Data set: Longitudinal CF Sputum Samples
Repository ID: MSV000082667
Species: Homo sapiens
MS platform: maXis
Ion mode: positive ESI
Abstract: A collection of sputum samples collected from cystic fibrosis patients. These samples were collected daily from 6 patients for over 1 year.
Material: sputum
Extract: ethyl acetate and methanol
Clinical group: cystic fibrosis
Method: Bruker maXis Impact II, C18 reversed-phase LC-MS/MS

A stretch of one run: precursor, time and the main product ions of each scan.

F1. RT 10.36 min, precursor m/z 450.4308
top	368.3506, 311.2926
mid	369.3555, 102.0871, 312.2974, 84.0736
low	83.0796, 370.3611, 215.2169, 368.6911, 293.2076, 448.3043

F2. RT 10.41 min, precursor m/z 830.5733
top	184.0683
mid	830.5740, 647.4996, 774.4977, 649.5028, 648.5037, 773.4772, 651.5507, 289.2857, 361.2773, 828.5987, 109.0983, 771.4998, 147.0093, 516.3810, 146.9770, 185.0739, 227.0193

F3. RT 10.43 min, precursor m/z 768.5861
top	184.0707
mid	627.5341, 768.5952, 707.4949, 766.5634, 146.9764, 628.5345
low	185.0733, 561.5206, 709.5110, 629.5413, 710.5187, 708.4886, 754.5544, 342.3036, 186.0740, 341.3003, 95.0806

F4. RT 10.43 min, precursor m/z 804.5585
top	184.0700
mid	804.5532, 745.4728, 623.4989, 621.4954, 146.9794, 746.4721, 746.5307, 361.2745, 255.1180, 622.4976
low	601.4952, 639.5658, 418.3073, 124.9946, 363.2865, 490.3795, 364.8992

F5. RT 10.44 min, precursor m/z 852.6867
top	184.0710
mid	184.1060, 780.5389, 146.9781, 797.4868, 852.6824, 814.5739, 185.0724, 183.9707, 722.4923
low	807.9945, 671.5583, 666.4486, 505.1628, 631.3867

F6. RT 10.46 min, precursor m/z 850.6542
top	184.0707
mid	781.5611, 185.0748, 780.5563, 330.2155, 481.2592, 850.6602, 848.5584, 846.5897, 300.0553, 732.5367, 787.6268, 104.1026, 355.0710, 161.0890, 848.6268
low	667.6024, 793.6253

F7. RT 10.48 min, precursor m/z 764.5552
top	184.0708
mid	707.4985, 185.0712, 708.4925, 330.2766
low	164.0040, 709.5151, 705.4755, 627.5443, 762.6082, 760.5770, 186.0760, 291.2319, 146.9755, 560.5313, 706.5070, 561.5218, 295.2623

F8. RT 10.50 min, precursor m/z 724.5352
top	184.0713
high	337.2731
mid	664.4651, 540.4790, 523.4724, 666.4733, 146.9775, 545.4590, 665.4659, 721.5967, 668.5048, 339.2892, 587.5391, 185.0709, 335.2527, 669.4415, 683.5101, 541.4792

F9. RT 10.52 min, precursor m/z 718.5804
top	184.0700
high	538.5197
mid	556.5291, 282.2787, 539.5191, 300.2866, 318.2974, 520.5120
low	521.5095, 264.2636, 265.2516, 185.0714, 301.2956, 339.2914, 718.5870, 557.5283, 577.5139, 256.2677

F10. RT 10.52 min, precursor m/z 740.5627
top	184.0707
high	740.5652
mid	185.0761, 681.5053, 683.5081, 603.5347
low	537.5256, 682.4943, 557.4848, 146.9752, 114.1335, 310.3028, 98.9793, 488.1978, 737.4370, 259.2451, 684.5004, 738.5483

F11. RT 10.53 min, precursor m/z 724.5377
top	184.0701
high	146.9770, 337.2731, 185.0752
mid	540.4772, 664.4769, 540.5264, 161.1274, 545.4477, 523.4761, 667.4853, 669.4343, 583.4958, 186.0700, 544.5430, 545.5138, 721.6016, 541.4793

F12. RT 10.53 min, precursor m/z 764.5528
top	184.0702
mid	185.0738, 186.0751, 707.5015
low	760.5759, 627.5399, 708.4932, 146.9774, 761.5851, 623.4911, 706.4774, 762.5984, 504.3394, 98.9818, 562.5255, 709.5224, 764.5434, 723.4807

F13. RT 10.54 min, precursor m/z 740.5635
top	184.0701, 740.5662
mid	681.4791
low	146.9753, 683.4893, 537.5148, 185.0745, 684.4805, 288.2376, 113.1270, 682.7204, 279.2631, 504.4817, 722.4630, 665.4819, 602.5403, 685.5161, 598.4816

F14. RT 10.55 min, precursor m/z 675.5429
top	184.0697
mid	673.4980, 185.0729
low	123.1136, 133.0784, 363.1814, 86.0886, 115.0807, 221.1098, 311.2925, 523.4706, 265.2521, 591.4654, 325.1183

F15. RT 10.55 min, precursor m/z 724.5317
top	184.0711
mid	337.2724, 185.0723, 540.4761, 545.4464, 669.4441, 146.9756, 177.1122, 664.4805, 544.5026, 665.4726, 300.2917, 123.1102, 666.4830, 542.4760, 122.0920, 270.2788, 287.2431

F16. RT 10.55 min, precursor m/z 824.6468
top	184.0700
mid	186.0726, 822.6260, 824.6529, 821.6046, 184.1306
low	441.2484, 164.9851, 346.3490, 485.3147, 820.5983, 822.0341, 765.5587, 185.0733, 703.5696, 313.1123, 781.5316

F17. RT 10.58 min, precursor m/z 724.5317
top	184.0697
mid	337.2681, 665.4801, 664.4837, 185.0706, 545.4586, 542.4859, 544.5163, 541.4737, 95.1014, 523.4633, 543.4966, 666.4848, 540.4758, 306.2778, 282.2732, 359.2468, 202.1784

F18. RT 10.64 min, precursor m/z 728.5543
top	184.0709
mid	339.2896, 337.2737
low	338.2670, 340.2997, 523.4686, 146.9785, 392.2901, 93.0640, 111.1111, 545.4816, 125.1277, 587.5461, 135.1104, 182.1137, 313.2849, 307.3079, 364.2719

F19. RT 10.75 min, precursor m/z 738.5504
top	184.0709
high	738.5441, 735.5054
mid	736.5061, 185.0733, 681.4608, 717.4893, 146.9784
low	683.5074, 411.3100, 735.5764, 387.2790, 582.4393, 186.0718, 452.3322, 309.2690, 80.9689, 682.5352

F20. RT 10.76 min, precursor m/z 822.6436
top	184.0705
mid	185.0718, 754.5270, 822.6426, 762.5561, 764.5555, 207.1795, 494.3561, 755.5437, 483.3214, 818.6099, 360.0372, 162.9503, 765.4875, 383.3284, 756.5356, 761.5470, 820.6227

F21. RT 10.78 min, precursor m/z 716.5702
top	184.0719
high	264.2683
mid	518.4880, 252.2635, 698.5587, 519.5008, 536.5051, 537.5083
low	520.5143, 265.2648, 149.1608, 248.2452, 283.2784, 111.1115, 185.0766, 521.5176, 282.2827, 133.1056

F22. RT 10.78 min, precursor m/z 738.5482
top	184.0702
high	738.5489
mid	736.5107, 735.5049, 185.0714, 681.4901, 682.4783, 581.4388, 735.5744, 146.9785, 291.1405, 736.6187
low	683.4904, 186.0781, 736.5861, 533.5166, 149.1283, 164.9872

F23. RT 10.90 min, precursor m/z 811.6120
top	184.0703
mid	808.5692, 146.9792, 809.5887, 627.5308, 207.9996, 337.2750, 749.4978
low	625.5175, 807.5814, 504.3450, 751.5380, 749.5527, 626.5341, 624.5085, 280.2264, 748.4928, 683.5225

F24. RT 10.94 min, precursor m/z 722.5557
top	722.5540
high	184.0708
mid	185.0758
low	664.4644, 720.5934, 560.4868, 540.4835, 155.0071, 186.0721, 309.2740, 541.4934, 613.2858, 146.9784, 239.2321, 578.5389, 131.0778, 279.2682, 377.2684

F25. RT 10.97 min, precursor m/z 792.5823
top	184.0686
mid	735.5297, 146.9799, 605.5425, 731.4887, 722.5328, 723.5720, 790.5600
low	185.0726, 789.5450, 724.5565, 506.3686, 792.5901, 120.9592, 736.5282, 650.5269, 165.1564, 83.0978

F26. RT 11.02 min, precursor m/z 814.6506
top	184.0714
mid	146.9779, 810.5941, 612.6475, 755.4946, 165.1617, 761.5325, 743.5758, 757.5034, 812.4324, 628.5570, 147.0159, 147.9794, 611.5226
low	419.2440, 162.9492, 303.1559, 627.4592

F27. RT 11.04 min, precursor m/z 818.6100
top	184.0709
mid	818.6122, 759.5566, 759.5275, 760.5441, 185.0674, 632.5226, 816.5499, 755.4855, 129.0627, 565.8436, 146.9764, 505.2227, 426.2459, 149.1305, 773.9724
low	613.5526, 758.5624

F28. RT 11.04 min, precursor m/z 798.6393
top	184.0715
mid	185.0732, 796.5284, 796.6230, 124.9930, 186.0733
low	737.4961, 735.5291, 736.5414, 502.3460, 601.5467, 532.4583, 590.5506, 795.5073, 798.6484, 738.4078, 463.1953, 624.5016

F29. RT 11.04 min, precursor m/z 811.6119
top	184.0712
high	146.9791
mid	748.4993, 755.5058, 808.5951, 624.5015, 749.5192, 752.5308, 751.5347, 807.5656, 625.5146, 86.0965
low	186.0738, 605.5513, 104.1029, 603.5361, 809.5781, 626.5195

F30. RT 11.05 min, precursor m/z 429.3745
top	165.0898
high	149.0941, 205.1203, 151.0712
mid	167.0675, 177.0889, 203.1035, 163.1136, 189.1261, 414.3481, 190.0925, 219.1382, 107.0397, 176.1086, 135.0775, 149.1169, 175.1066, 109.0960

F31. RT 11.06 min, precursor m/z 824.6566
top	184.0713
mid	185.0722, 822.6346, 639.5069, 766.5931, 157.0774, 376.1642, 501.3088, 684.6038, 339.2923, 763.6133, 391.1759, 822.5161, 615.6104, 729.4743, 617.5937, 765.4908, 598.5138

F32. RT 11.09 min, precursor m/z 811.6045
top	184.0698
high	808.5806
mid	146.9772, 807.5734, 752.5430, 624.5035, 602.5212, 809.5932, 87.0415, 627.5367, 749.4951, 207.9910, 184.1064, 748.4914, 755.4840, 86.0925, 161.1251, 164.9882

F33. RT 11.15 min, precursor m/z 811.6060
top	184.0719
mid	146.9778, 807.5673, 624.4957, 755.5110, 808.5952, 808.5603, 749.5042, 627.5339, 752.5145, 625.5276, 811.6073, 184.1090, 751.5291, 98.9792, 605.5592, 264.2628
low	234.1908

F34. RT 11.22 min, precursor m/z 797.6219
top	184.0706
mid	185.0707, 735.5259, 794.6005, 146.9772, 797.6204
low	795.6030, 736.5409, 782.5575, 659.5900, 287.9962, 86.0928, 590.5477, 591.5641, 737.5261, 781.5574, 736.6562, 186.0739

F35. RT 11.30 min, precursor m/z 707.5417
top	184.0702
mid	185.0751, 283.2608, 704.4490, 182.0904, 257.2380, 705.5129
low	564.5445, 237.1043, 705.4431, 386.2690, 364.2864, 287.2405, 308.2916, 165.1631, 564.5745, 340.2822, 566.4365

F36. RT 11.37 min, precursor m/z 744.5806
top	184.0701
mid	744.5800, 385.2725, 603.5361, 604.5435, 683.4894, 605.5510, 742.5956, 600.5002
low	537.5294, 164.9964, 558.3165, 559.4960, 730.5096, 177.1114, 146.9784, 269.2299, 557.5134

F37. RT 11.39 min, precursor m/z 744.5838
top	184.0723
mid	603.5292, 683.4987, 605.5507, 742.5766, 385.2718, 744.5867
low	122.1016, 267.2604, 85.0988, 155.1758, 185.0770, 280.2744, 421.2193, 558.4911, 337.2728, 279.2637, 559.5032

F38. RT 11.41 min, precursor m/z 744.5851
top	184.0705
mid	385.2767, 603.5273, 742.5637, 605.5389, 606.5653, 185.0764, 125.0036, 146.9751, 537.5135, 684.4976
low	265.2497, 604.5430, 236.9880, 179.1795, 630.5543, 605.5848, 264.2425

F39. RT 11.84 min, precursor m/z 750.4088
top	709.3815
high	711.3820, 710.3875
mid	184.0691, 385.2705, 712.3878, 389.3062, 361.2702, 386.2769, 164.0058, 135.1111, 279.2676, 713.3770
low	364.2629, 707.5142, 283.2117, 282.2851, 439.2161

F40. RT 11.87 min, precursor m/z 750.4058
top	709.3823
high	711.3801, 710.3843
mid	712.3781, 385.2720, 184.0717, 389.3055, 364.2586, 709.5120, 361.2734, 164.0062
low	386.2844, 609.5150, 362.2782, 392.2909, 605.5414, 390.3199, 266.2809

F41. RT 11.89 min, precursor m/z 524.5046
top	250.2492
mid	264.2676, 268.2593, 251.2598, 522.6012, 238.2481, 265.2589, 279.1220, 238.1105, 147.0909, 231.0920, 248.1602, 373.2711
low	403.1736

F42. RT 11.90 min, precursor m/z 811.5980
top	184.0696
mid	811.6088, 605.5490, 752.5194, 625.5004, 146.9772, 808.5645, 207.9989, 606.5620, 627.5473, 751.5224, 749.5333, 745.5764, 474.3712, 744.5995, 695.4529, 807.6016, 185.0713

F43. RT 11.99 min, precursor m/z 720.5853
top	184.0702
mid	164.0062, 577.5173, 681.4894, 279.1940, 185.0711, 138.0564, 283.2770, 369.3683, 137.1260, 605.5474, 717.5294, 543.3708, 424.1964, 353.2265, 350.2765, 720.5956, 157.0812

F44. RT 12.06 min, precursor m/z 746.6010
top	184.0712
high	709.3747
mid	385.2752, 744.5809, 604.5283, 606.5575, 179.1078, 79.0481, 364.2562, 603.5349, 605.5727, 706.4781, 185.0725, 259.2020, 746.5967, 744.1927, 146.9779, 232.1351

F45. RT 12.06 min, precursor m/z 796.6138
top	184.0719
mid	794.6073, 794.4965, 735.5281, 753.5101, 793.5814, 195.0023, 734.5246, 793.4896, 124.0807, 146.9797, 796.6166, 792.4887, 175.1339, 784.5782, 265.2534, 167.9837, 173.0764

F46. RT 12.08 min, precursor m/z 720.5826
top	184.0694
mid	718.5656, 185.0704, 578.5235, 279.2679, 166.1279, 349.1975, 403.2889, 133.0816, 681.4889, 195.0538, 220.1335, 293.1651, 162.0918, 580.4539, 236.1316, 447.2971, 623.4494

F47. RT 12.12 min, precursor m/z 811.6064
top	184.0714
mid	146.9776, 185.0741, 627.5350, 751.5376, 624.5016, 626.5325, 605.5656, 811.5967, 628.5551, 164.9848, 807.5822, 809.5933, 752.5251
low	238.0890, 795.6404, 808.5882, 164.0119

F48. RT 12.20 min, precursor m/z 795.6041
top	184.0702
mid	735.5190, 795.6046, 792.5809, 792.4756, 194.9991, 793.5922, 793.4898, 184.1186, 734.5022, 355.2061, 135.1103, 673.5076, 181.0805, 267.2569, 329.1547, 509.2761
low	739.4443

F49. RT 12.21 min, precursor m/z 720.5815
top	184.0719
mid	577.5129, 720.5742, 679.4628, 121.0972, 164.0160, 253.0974, 137.0535, 124.9949, 467.3401, 140.1163, 287.1961, 297.2776, 589.4895, 239.2413, 446.2620, 664.4643, 718.5101

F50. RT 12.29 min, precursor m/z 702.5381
top	184.0694
high	339.2947
mid	340.2843, 333.1991, 364.2630, 124.9936, 518.4368, 461.4397, 164.9933, 193.0781, 700.4802, 155.0690, 561.5414, 265.2597, 338.2761, 683.5544, 390.2740, 563.5304

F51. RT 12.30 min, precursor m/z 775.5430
top	184.0711
mid	731.4963, 385.2744, 775.5495, 721.4854, 164.0062
low	300.0625, 235.1155, 728.4567, 772.6117, 185.0753, 773.6236, 225.2367, 732.5280, 120.9581, 594.5302, 497.2912, 390.2780

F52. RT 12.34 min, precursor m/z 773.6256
top	184.0708
mid	120.9617, 770.5027, 732.5013, 386.2794, 630.5428, 773.6249, 731.4909, 771.5019, 185.0724, 710.5245, 771.6085, 629.5306, 171.1040, 330.1544, 727.5125, 187.1155, 292.2955

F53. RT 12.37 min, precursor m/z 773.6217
top	184.0709
mid	185.0733, 731.4935, 194.9988, 771.5164
low	98.9834, 631.5544, 728.4892, 771.6194, 279.2588, 340.3233, 771.5952, 633.4415, 164.0070, 111.1129, 120.9622, 247.1291, 634.5896

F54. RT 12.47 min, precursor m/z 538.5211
top	264.2656
high	282.2818
mid	252.2667, 265.2712, 253.2666, 236.2404
low	281.2968, 83.0592, 224.1041, 223.0926, 265.3286, 520.5060, 163.0715, 407.3271, 451.2411, 121.0594, 264.9393, 283.1757

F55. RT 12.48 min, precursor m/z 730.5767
top	184.0720
mid	339.2874, 340.2902, 728.5242, 390.2726, 254.1545, 338.2772, 663.5101, 193.0762, 365.2695, 340.3362, 337.2745, 218.0553, 393.2969, 560.4933
low	146.9737, 455.3402, 476.3082

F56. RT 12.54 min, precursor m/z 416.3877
top	416.3870
high	150.0874
mid	97.1010, 372.2413, 124.0799, 303.1544, 133.0935
low	135.0748, 151.0979

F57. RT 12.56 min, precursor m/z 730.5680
top	184.0710
mid	339.2840, 337.2730, 340.2937, 146.9789, 338.2806, 588.5861, 392.2940, 81.0650, 271.1150, 728.5485, 111.0743, 177.1578, 295.3111, 321.2501, 590.5537, 663.9434, 425.3401

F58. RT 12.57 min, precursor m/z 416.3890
top	416.3888
mid	151.0939, 152.1001, 118.0762, 150.0900, 195.0947, 305.1443, 209.0814

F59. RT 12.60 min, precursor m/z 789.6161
top	184.0709
mid	185.0751, 731.5028, 409.2717, 86.0927
low	438.2408, 729.4857, 124.9957, 153.0815, 443.2317, 341.3040, 789.6187, 117.0890, 609.4977, 676.3056, 608.5112, 786.5983, 732.5139

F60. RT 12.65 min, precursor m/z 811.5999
top	184.0718
mid	811.5966, 146.9790, 751.5587, 627.5254, 752.5302, 751.4984, 628.5250, 625.5067, 206.0537, 554.3741, 185.0719, 148.9816, 207.9923, 186.0508, 633.5016, 605.5457, 606.5539

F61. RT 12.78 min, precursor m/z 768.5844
top	184.0709
mid	768.5865, 164.0052, 709.5145
low	563.5313, 146.9765, 710.5056, 185.0770, 564.5458, 585.5228, 149.1299, 766.5377, 599.5101, 280.2659, 626.5198, 711.5254, 625.5184, 131.1355

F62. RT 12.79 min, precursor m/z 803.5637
top	184.0685
mid	146.9741, 800.6550, 747.5114, 185.0718, 175.1450, 619.4959, 601.5161, 759.5349, 164.0079, 475.2205, 743.4937, 597.6247, 800.5905, 241.9472, 623.4982, 745.5027, 599.4907

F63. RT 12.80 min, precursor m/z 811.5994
top	184.0719
mid	811.6071, 751.5330, 605.5492, 146.9772, 757.4984, 627.5243, 809.6006, 628.5405, 207.9955, 587.7041
low	97.0585, 467.2438, 633.5362, 185.0750, 117.0885, 314.2757, 390.3008

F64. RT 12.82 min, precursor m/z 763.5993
top	184.0707
mid	705.4760
low	625.5029, 760.6021, 760.5556, 185.9855, 180.0697, 149.1243, 605.5037, 357.1915, 418.2318, 335.3217, 120.9600, 525.3325, 561.5322, 124.9924, 185.0759, 709.5025

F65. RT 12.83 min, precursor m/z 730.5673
top	184.0707
high	339.2891
mid	340.2912, 337.2715, 670.5915, 109.0924, 79.0544, 589.5565, 397.2014, 404.3318, 153.1226, 369.3459, 99.1098, 662.5419, 590.5633, 122.1044, 312.3236, 552.5189

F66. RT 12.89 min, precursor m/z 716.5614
top	184.0713
mid	713.5652, 335.2193, 185.0782, 125.0983, 578.2628, 667.5739, 138.0567, 714.5018, 225.1413, 351.1814, 613.4691, 545.4545, 340.1443
low	578.5107, 176.1243, 339.3027, 475.3228

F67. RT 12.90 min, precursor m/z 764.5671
top	184.0698
mid	705.4896, 709.5145, 764.5591, 164.0027, 762.5995, 124.9969, 295.1252, 279.2619, 627.5429
low	621.5066, 760.5821, 762.4919, 339.1718, 120.9628, 706.5273, 425.1877, 641.5118

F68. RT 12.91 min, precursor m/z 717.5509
top	184.0734
mid	715.5346, 717.5428, 577.5184, 333.2030, 265.2589, 321.2465, 175.1363, 715.0084
low	305.1352, 185.0751, 478.3446, 452.3152, 546.1877, 137.1241, 297.0941, 599.5038

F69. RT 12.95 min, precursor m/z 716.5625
top	184.0713
mid	577.5206, 138.0978, 291.1097, 578.5200, 86.0876, 266.2860, 713.5195, 265.2461, 195.1011, 163.1508
low	165.1417, 427.3757, 609.0203, 265.1415, 645.5408, 378.2836, 631.4442

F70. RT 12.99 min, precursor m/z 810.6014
top	184.0717
high	810.6039, 146.9810
mid	807.5717, 751.5339, 748.5136, 749.5226, 808.5580, 806.5731, 747.5272, 185.0724, 119.0824, 603.5320, 808.6255, 623.5104, 624.5063, 605.5688, 744.5170

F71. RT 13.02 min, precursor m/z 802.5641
top	184.0715
mid	185.0779, 180.0766, 747.4821, 623.5086, 759.5349, 164.0048, 800.6394, 109.0930, 735.5186, 605.5419, 800.6823, 146.9744, 602.5148, 327.2274, 798.5687, 267.1550, 289.2480

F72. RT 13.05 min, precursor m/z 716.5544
top	184.0700
mid	577.5208, 185.0721, 572.5133, 104.1015, 223.1973, 280.2667, 222.1434, 575.4858, 195.0909, 487.2757, 348.1745, 488.4148, 239.2253, 657.4861
low	375.2736, 339.2772, 579.5274

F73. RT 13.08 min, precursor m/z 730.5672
top	184.0702
high	339.2849
mid	340.2915, 337.2679, 392.2920, 307.3075
low	587.5365, 173.0169, 524.4677, 262.1102, 669.4901, 727.4630, 496.3412, 639.4332, 390.2755, 338.3628, 492.2781, 367.3131

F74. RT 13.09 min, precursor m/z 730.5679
top	184.0699
high	339.2867
mid	337.2730, 340.2919, 341.2896, 589.5394, 185.0703, 307.2990, 123.0396, 109.0966, 338.2779, 393.2875, 294.3135
low	265.2436, 153.1293, 93.0644, 86.0920, 367.3094
